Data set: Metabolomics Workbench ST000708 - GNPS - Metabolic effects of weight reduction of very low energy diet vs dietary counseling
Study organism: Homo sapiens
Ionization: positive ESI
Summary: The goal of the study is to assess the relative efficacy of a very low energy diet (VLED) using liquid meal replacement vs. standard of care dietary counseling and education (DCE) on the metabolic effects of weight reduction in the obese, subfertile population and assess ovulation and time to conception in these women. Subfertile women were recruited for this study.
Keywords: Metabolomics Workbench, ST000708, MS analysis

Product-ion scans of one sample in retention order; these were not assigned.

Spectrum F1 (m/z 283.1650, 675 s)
114.961: 999; 163.025: 221; 227.085: 218; 102.968: 159; 171.026: 154; 162.989: 135; 223.061: 118; 223.105: 109; 157.104: 101; 96.951: 100; 223.075: 86; 224.110: 84; 265.211: 82; 199.069: 81; 241.112: 71; 223.155: 69; 266.147: 65; 265.173: 65; 182.085: 54; 241.141: 53; 224.057: 43; 207.032: 41

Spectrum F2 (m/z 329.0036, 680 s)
98.984: 999; 329.005: 896; 252.997: 437; 174.992: 396; 176.988: 272; 251.000: 202; 80.977: 29; 312.149: 23

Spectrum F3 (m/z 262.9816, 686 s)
262.982: 999; 104.993: 359; 143.055: 240; 101.010: 171; 142.975: 122; 101.948: 116; 83.002: 110; 143.027: 97; 203.109: 93; 203.085: 86; 221.119: 76; 203.073: 64; 180.983: 60; 203.028: 45; 206.089: 37; 189.123: 35; 179.055: 34; 203.102: 32; 244.937: 30; 221.151: 28; 180.966: 26; 119.025: 14

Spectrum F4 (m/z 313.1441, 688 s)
149.023: 999; 91.055: 842; 313.143: 374; 205.085: 251; 269.034: 125; 105.030: 73; 226.982: 42; 239.064: 36; 93.039: 23; 296.206: 22; 187.032: 21; 121.030: 21

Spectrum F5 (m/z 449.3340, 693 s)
59.063: 999; 345.004: 227; 414.290: 194; 284.964: 154; 407.228: 123; 307.160: 107; 432.375: 95; 366.200: 95; 102.133: 62; 127.115: 52; 431.070: 32; 84.079: 28; 280.135: 26

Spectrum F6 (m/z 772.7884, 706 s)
772.790: 999; 755.763: 603; 475.521: 294; 184.072: 67; 492.557: 44; 671.582: 38; 643.633: 30; 571.607: 29; 298.271: 28; 279.232: 27; 643.653: 21; 111.117: 16; 125.131: 14

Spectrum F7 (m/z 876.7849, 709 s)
577.518: 999; 603.532: 588; 579.529: 71; 575.500: 58; 578.522: 37; 859.767: 37; 602.516: 37; 576.505: 37

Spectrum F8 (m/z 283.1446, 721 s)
114.962: 999; 102.969: 263; 227.087: 243; 171.020: 223; 163.024: 169; 162.990: 147; 223.108: 97; 96.950: 84; 224.106: 73; 222.953: 67; 199.074: 65; 181.063: 60; 223.042: 50; 241.117: 49; 199.145: 49; 223.132: 47; 241.144: 47; 247.242: 45; 140.037: 44; 139.015: 44; 180.980: 43; 241.172: 43

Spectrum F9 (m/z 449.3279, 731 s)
59.063: 999; 350.344: 33

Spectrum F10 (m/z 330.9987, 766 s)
331.003: 999; 98.985: 985; 176.988: 430; 252.998: 407; 314.148: 356; 254.995: 193; 149.022: 189; 150.026: 183; 91.054: 161; 174.994: 132; 92.057: 99; 206.088: 79; 80.975: 50; 205.089: 31; 262.982: 29; 100.988: 21

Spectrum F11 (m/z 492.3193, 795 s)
102.128: 999; 475.297: 183; 363.172: 161; 419.234: 98; 492.323: 75; 307.107: 54; 251.045: 39; 391.281: 27; 149.023: 23; 60.084: 22

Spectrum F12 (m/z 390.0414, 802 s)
355.073: 999; 355.280: 969; 355.311: 636; 346.028: 478; 128.951: 438; 304.955: 393; 329.964: 321; 263.240: 313; 307.135: 281; 354.938: 242; 348.994: 240; 329.916: 234; 269.973: 211; 149.018: 196; 373.353: 186; 201.148: 182; 355.242: 182; 127.103: 181; 307.951: 169; 271.940: 159; 264.009: 157; 263.032: 156
